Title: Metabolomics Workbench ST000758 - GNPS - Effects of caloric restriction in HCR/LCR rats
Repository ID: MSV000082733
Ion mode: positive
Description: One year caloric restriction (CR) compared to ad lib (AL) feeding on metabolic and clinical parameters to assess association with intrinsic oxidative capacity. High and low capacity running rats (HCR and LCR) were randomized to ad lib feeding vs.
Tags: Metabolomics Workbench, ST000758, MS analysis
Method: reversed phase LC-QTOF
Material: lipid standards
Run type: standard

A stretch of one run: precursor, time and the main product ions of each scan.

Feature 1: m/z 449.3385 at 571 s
(59.0626,75)
(102.1266,3)
(149.0537,7)
(301.0215,1)
(449.3412,100)

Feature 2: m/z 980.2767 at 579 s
(221.0840,5)
(281.0512,11)
(295.1030,3)
(299.0618,3)
(341.0180,6)
(355.0703,14)
(359.0280,1)
(369.1222,2)
(415.0359,4)
(429.0886,21)
(503.1074,17)
(963.2516,4)
(963.7289,5)
(980.2753,100)

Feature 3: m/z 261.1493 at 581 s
(98.9769,100)
(99.9805,20)
(116.9861,18)
(140.0028,28)
(141.0409,12)
(158.9954,24)
(160.0027,30)
(160.0372,15)
(200.9943,20)
(201.0216,12)
(201.0453,15)
(201.0585,18)
(219.0510,15)
(220.0608,18)

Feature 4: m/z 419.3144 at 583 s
(71.0870,5)
(71.0948,2)
(149.0225,93)
(275.0197,15)
(402.3524,45)
(419.3116,100)

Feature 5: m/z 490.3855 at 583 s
(83.0907,5)
(85.0747,5)
(100.1108,49)
(371.2435,100)

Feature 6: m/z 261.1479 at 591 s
(88.1151,8)
(98.9759,100)
(99.9775,37)
(116.9857,13)
(139.9988,11)
(141.0032,24)
(141.0465,17)
(158.9954,34)
(159.0150,8)
(159.0497,10)
(159.9993,10)
(160.0346,13)
(201.0300,13)
(201.0618,9)

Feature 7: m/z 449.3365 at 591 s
(59.0625,60)
(102.1269,4)
(131.0885,1)
(259.0685,4)
(449.3425,100)

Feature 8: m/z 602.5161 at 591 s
(88.1132,100)
(480.2501,6)
(483.3667,6)
(567.5311,14)

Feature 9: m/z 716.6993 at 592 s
(59.0621,8)
(356.9791,5)
(445.2157,2)
(446.2034,7)
(463.2177,2)
(579.5318,1)
(627.2553,1)
(716.7057,100)

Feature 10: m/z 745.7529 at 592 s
(88.0792,1)
(88.1138,23)
(489.3944,2)
(685.4089,1)
(685.4883,1)
(728.6673,2)
(743.3322,2)
(745.7497,100)

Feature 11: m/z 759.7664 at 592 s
(102.1272,64)
(369.2358,10)
(599.6082,12)
(699.4492,7)
(742.5361,21)
(759.7694,100)

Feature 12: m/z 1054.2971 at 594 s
(221.0846,7)
(281.0515,10)
(295.1036,3)
(299.0616,3)
(341.0185,4)
(355.0705,24)
(369.1218,2)
(415.0367,4)
(429.0893,16)
(503.1077,14)
(577.1259,5)
(1037.2705,6)
(1050.9042,2)
(1054.2939,100)

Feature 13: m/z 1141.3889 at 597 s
(60.0822,1)
(100.1177,2)
(102.1280,18)
(103.0846,1)
(103.1331,2)
(751.5626,3)
(1059.2039,3)
(1059.2506,10)
(1141.3818,100)

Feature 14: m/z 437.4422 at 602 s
(88.1132,76)
(256.9633,100)
(274.9758,31)
(316.9885,17)
(317.0219,8)
(334.9970,10)
(350.3418,8)
(376.9519,8)
(377.0409,10)
(377.1286,9)
(377.2282,10)
(402.3451,8)
(420.3260,16)
(437.4435,33)

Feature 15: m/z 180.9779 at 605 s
(61.0669,66)
(62.9293,14)
(77.0416,11)
(79.0555,13)
(98.9760,100)
(102.9686,20)
(103.9551,30)
(105.0339,17)
(121.1224,64)
(121.9627,17)
(139.9702,39)
(140.0005,13)
(152.0634,37)
(180.9781,26)

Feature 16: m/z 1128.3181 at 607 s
(221.0841,6)
(281.0511,7)
(295.1028,3)
(299.0613,2)
(341.0175,4)
(355.0697,18)
(369.1214,2)
(415.0347,2)
(429.0877,20)
(503.1064,9)
(577.1240,3)
(651.1431,2)
(1111.2853,8)
(1128.3094,100)

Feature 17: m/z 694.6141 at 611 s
(153.0905,1)
(191.1797,1)
(219.1378,1)
(253.2520,1)
(265.2519,1)
(407.2540,2)
(417.3347,2)
(457.3654,3)
(471.3820,1)
(485.4004,1)
(579.5330,100)
(677.5084,1)
(677.5818,7)
(694.6098,30)

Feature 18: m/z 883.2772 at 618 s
(577.8156,2)
(578.8098,19)
(579.8226,19)
(580.8227,6)
(580.8433,5)
(581.8392,6)
(610.8776,9)
(611.8783,7)
(612.8804,3)
(612.8968,2)
(613.9155,4)
(761.4884,1)
(821.0095,1)
(883.2769,100)

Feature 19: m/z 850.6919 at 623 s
(295.0663,12)
(547.3460,15)
(563.3414,9)
(565.3593,9)
(579.5299,6)
(763.5985,6)
(785.6037,8)
(787.5947,6)
(799.6337,43)
(803.6264,10)
(815.6613,100)
(817.6377,40)
(833.6736,36)
(850.6989,69)

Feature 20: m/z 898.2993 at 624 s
(592.8528,5)
(593.8342,19)
(594.8401,17)
(595.8491,16)
(596.8458,4)
(596.8665,6)
(597.8705,4)
(609.8664,11)
(610.8589,2)
(610.8727,6)
(611.8848,7)
(612.9001,3)
(613.8845,2)
(898.2996,100)

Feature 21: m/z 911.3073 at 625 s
(605.8401,1)
(606.8469,15)
(607.8510,22)
(608.8593,16)
(609.8644,14)
(610.8712,12)
(611.8765,8)
(612.8826,4)
(613.8956,2)
(911.3058,100)

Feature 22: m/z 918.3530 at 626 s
(611.9152,5)
(612.8850,32)
(613.8897,100)
(614.8984,33)
(615.5154,5)
(615.8949,4)
(915.4034,5)
(918.3483,86)

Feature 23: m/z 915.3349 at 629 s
(609.8651,11)
(610.8712,77)
(611.8781,80)
(612.8839,60)
(613.8904,25)
(614.8931,4)
(912.3831,3)
(915.3303,100)

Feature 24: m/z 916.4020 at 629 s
(609.8660,2)
(609.9177,1)
(610.8729,20)
(611.8777,100)
(612.8841,95)
(613.8912,57)
(614.8950,8)
(913.3930,4)

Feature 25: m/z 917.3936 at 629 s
(610.9066,5)
(611.8788,27)
(612.8829,100)
(613.8893,76)
(614.8967,19)
(615.8975,2)
(914.3997,5)

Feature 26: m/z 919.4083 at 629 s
(611.9069,2)
(612.8856,13)
(613.8892,79)
(614.8925,100)
(615.9006,18)
(616.9020,1)
(916.3917,5)

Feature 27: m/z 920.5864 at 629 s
(612.8864,3)
(613.8908,39)
(614.8939,87)
(615.8973,100)
(616.8996,7)
(917.3918,2)

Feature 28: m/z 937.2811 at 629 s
(612.9035,8)
(613.8941,42)
(614.8951,96)
(615.8975,100)
(616.9200,6)
(920.2892,48)
(920.3231,15)
(921.2731,11)
(921.3393,6)
(934.2579,11)

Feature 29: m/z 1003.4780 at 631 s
(102.1286,88)
(103.0862,4)
(103.1310,14)
(918.2593,8)
(918.2911,5)
(921.2949,100)
(959.2614,3)

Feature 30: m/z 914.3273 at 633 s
(608.8591,3)
(609.8654,30)
(610.8718,33)
(611.8778,25)
(612.8831,15)
(613.8898,6)
(614.8924,1)
(911.3923,1)
(914.3248,100)

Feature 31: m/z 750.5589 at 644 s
(88.1117,13)
(360.1744,2)
(733.7537,1)
(733.8168,2)
(750.5583,100)

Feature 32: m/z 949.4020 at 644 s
(611.8815,2)
(612.8841,13)
(613.8856,10)
(642.9162,1)
(643.9302,3)
(644.9404,27)
(645.9478,14)
(646.9460,1)
(646.9721,1)
(946.3492,1)
(949.4007,100)

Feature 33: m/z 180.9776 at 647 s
(61.0673,68)
(62.9304,25)
(97.9583,11)
(98.9753,87)
(103.1133,14)
(103.9558,35)
(105.0337,20)
(121.1217,100)
(123.0439,14)
(139.9680,56)
(140.0063,26)
(163.1080,10)
(163.9673,21)
(180.9767,44)

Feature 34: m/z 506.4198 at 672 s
(88.1130,10)
(102.1318,4)
(116.1436,100)
(506.4159,20)

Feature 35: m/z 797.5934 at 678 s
(309.2112,12)
(369.2179,7)
(369.2347,9)
(369.3515,88)
(387.2460,15)
(523.4760,6)
(524.4758,14)
(527.1971,6)
(551.4816,5)
(737.4169,17)
(737.5735,100)
(737.6170,5)
(755.5897,42)
(797.5935,100)

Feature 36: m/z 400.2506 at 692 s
(88.0768,1)
(88.1133,100)
(89.1017,2)
(102.1299,11)
(257.9607,4)
(257.9793,3)
(291.2305,4)
(299.1611,3)
(338.9619,7)
(339.9702,14)
(340.3599,2)
(365.1884,3)
(382.3195,11)
(400.2453,26)

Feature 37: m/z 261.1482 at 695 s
(98.9760,100)
(99.9802,27)
(117.9886,7)
(139.9988,10)
(141.0031,28)
(141.0417,11)
(158.9931,28)
(160.0403,12)
(161.0612,10)
(178.0078,12)
(201.0014,9)
(201.0255,8)
(201.0950,21)
(220.0581,12)

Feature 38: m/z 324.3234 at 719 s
(86.0979,1)
(88.1140,4)
(98.9766,2)
(102.1288,5)
(116.9677,9)
(134.9807,1)
(195.0352,18)
(237.0830,21)
(263.9830,7)
(289.2512,3)
(307.1720,1)
(307.2223,3)
(307.2637,7)
(324.3263,100)

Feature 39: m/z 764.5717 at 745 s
(88.1131,1)
(102.1281,10)
(184.0730,1)
(253.2516,1)
(327.2935,1)
(340.2839,1)
(579.5339,54)
(764.5700,100)

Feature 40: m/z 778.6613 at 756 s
(221.0474,12)
(237.0428,10)
(253.0383,3)
(461.2988,4)
(473.3308,14)
(479.3012,3)
(489.3234,3)
(491.3413,20)
(725.6104,5)
(731.5854,5)
(743.6211,100)
(760.6511,4)
(761.6299,29)
(778.6567,87)

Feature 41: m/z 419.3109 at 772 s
(57.0720,8)
(71.0875,16)
(85.1024,6)
(127.1484,13)
(149.0233,88)
(256.9997,10)
(275.0136,6)
(275.1652,14)
(293.1753,11)
(314.9732,9)
(358.9696,9)
(384.3191,7)
(402.3428,21)
(419.3156,100)

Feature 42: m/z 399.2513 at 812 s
(88.1152,5)
(173.0965,9)
(180.9760,4)
(199.0739,4)
(256.9638,42)
(274.9749,8)
(296.2930,4)
(299.1591,11)
(338.9660,100)
(339.1528,9)
(356.9768,17)
(381.3166,36)
(382.3717,5)
(399.2492,54)

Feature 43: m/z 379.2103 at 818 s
(149.0226,42)
(172.9426,11)
(214.9532,100)
(232.9627,21)
(256.9651,28)
(258.9619,56)
(274.9693,15)
(275.0088,16)
(276.9766,18)
(318.9109,9)
(319.0074,18)
(319.0520,13)
(362.3149,13)
(379.2087,57)

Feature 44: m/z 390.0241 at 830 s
(88.1123,37)
(102.1289,20)
(149.0444,19)
(181.0170,16)
(245.2223,13)
(255.0342,18)
(263.2339,23)
(271.9333,14)
(294.9069,11)
(346.0273,15)
(355.0663,49)
(355.2838,100)
(373.2285,13)
(373.3113,59)

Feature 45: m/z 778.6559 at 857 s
(209.0119,4)
(221.0480,12)
(237.0426,8)
(239.0590,3)
(253.0387,3)
(473.3292,14)
(479.3043,4)
(491.3371,19)
(507.3368,4)
(725.6102,4)
(731.5849,4)
(743.6216,100)
(761.6340,29)
(778.6586,88)

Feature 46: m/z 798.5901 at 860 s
(113.1329,2)
(149.0234,18)
(167.0334,6)
(261.1472,3)
(279.1588,8)
(391.2839,100)
(408.3110,5)
(798.5815,13)

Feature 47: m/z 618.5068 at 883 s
(88.1133,25)
(102.1293,3)
(103.1327,2)
(228.2693,20)
(413.2645,12)
(455.3440,2)
(531.4126,1)
(558.2267,1)
(577.3384,1)
(618.5120,100)

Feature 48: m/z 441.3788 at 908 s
(59.0651,17)
(88.1134,100)
(256.9992,11)
(260.9599,28)
(276.9417,13)
(292.9624,11)
(298.9548,11)
(364.1979,12)
(380.9552,43)
(381.0559,21)
(381.2309,9)
(383.3030,40)
(424.2355,6)
(424.2529,6)

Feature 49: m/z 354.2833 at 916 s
(59.0522,4)
(88.1131,56)
(102.1289,3)
(103.0754,16)
(175.1344,11)
(180.9784,5)
(207.0290,4)
(273.2584,13)
(276.9339,6)
(291.2657,9)
(319.2645,23)
(337.2224,11)
(337.2718,7)
(354.2799,100)

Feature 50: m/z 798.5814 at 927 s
(113.1326,2)
(149.0231,21)
(167.0331,6)
(261.1482,4)
(279.1586,9)
(391.2827,100)
(408.3074,3)
(738.4447,2)
(798.5853,14)

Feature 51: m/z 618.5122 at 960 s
(88.1133,30)
(102.1290,4)
(228.2679,28)
(413.2680,11)
(577.3339,3)
(577.3525,1)
(601.3658,11)
(618.5109,100)

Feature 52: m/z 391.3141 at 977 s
(57.0725,2)
(71.0871,3)
(113.1325,3)
(121.0284,2)
(149.0235,100)
(167.0340,13)
(261.1485,2)
(279.1594,7)

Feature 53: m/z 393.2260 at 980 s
(57.0719,3)
(71.0871,5)
(113.1335,4)
(121.0285,3)
(149.0231,100)
(150.0266,92)
(151.0285,59)
(167.0341,11)
(168.0368,13)
(169.0386,10)
(263.1555,3)
(272.9373,5)
(280.1623,7)
(281.1649,10)

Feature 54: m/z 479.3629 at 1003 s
(88.1131,100)
(89.1163,23)
(377.0150,1)

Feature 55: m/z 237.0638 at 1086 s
(54.9888,4)
(88.1134,5)
(98.9761,100)
(99.0128,6)
(116.9680,7)
(158.9957,47)
(159.0341,32)
(177.0086,14)
(177.0448,10)
(181.1400,4)
(195.0367,9)
(219.0174,7)
(219.0535,10)
(219.0858,5)

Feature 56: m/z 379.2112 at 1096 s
(149.0235,14)
(154.9335,8)
(172.9440,9)
(196.9422,9)
(214.9539,100)
(232.9629,20)
(256.9619,19)
(257.0024,14)
(258.9456,7)
(258.9635,16)
(275.0150,19)
(276.9507,6)
(276.9711,5)
(319.0018,6)

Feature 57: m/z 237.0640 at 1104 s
(54.9877,2)
(56.9678,2)
(98.9760,100)
(116.9682,9)
(116.9859,8)
(117.0216,2)
(158.9960,58)
(159.0322,30)
(177.0066,16)
(177.0432,9)
(195.0359,8)
(219.0168,6)
(219.0530,13)
(219.0902,4)

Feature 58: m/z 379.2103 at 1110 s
(98.9766,3)
(149.0227,8)
(154.9327,6)
(172.9430,14)
(196.9434,9)
(214.9535,100)
(232.9653,25)
(256.9649,23)
(257.0001,7)
(258.9607,24)
(274.9734,7)
(275.0118,8)
(276.9764,5)
(318.9981,9)

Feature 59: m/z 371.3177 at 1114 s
(57.0713,15)
(59.0621,65)
(111.0464,19)
(129.0543,56)
(166.9469,18)
(214.9695,12)
(259.1891,39)
(266.9854,11)
(268.2590,23)
(268.9785,100)
(310.8743,14)
(310.8992,14)
(311.0211,14)
(354.3616,19)

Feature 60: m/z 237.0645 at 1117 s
(56.9671,2)
(98.9759,100)
(116.9681,4)
(116.9858,9)
(117.0220,2)
(158.9963,55)
(159.0323,27)
(177.0064,15)
(177.0440,8)
(177.0813,3)
(195.0364,9)
(219.0184,5)
(219.0543,13)
(219.0890,5)

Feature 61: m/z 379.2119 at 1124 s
(149.0227,8)
(154.9317,6)
(172.9433,15)
(196.9435,7)
(214.9536,100)
(232.9648,20)
(256.9647,25)
(257.0011,8)
(258.9572,25)
(274.9741,8)
(275.0111,12)
(276.9610,9)
(319.0006,5)
(337.0083,4)
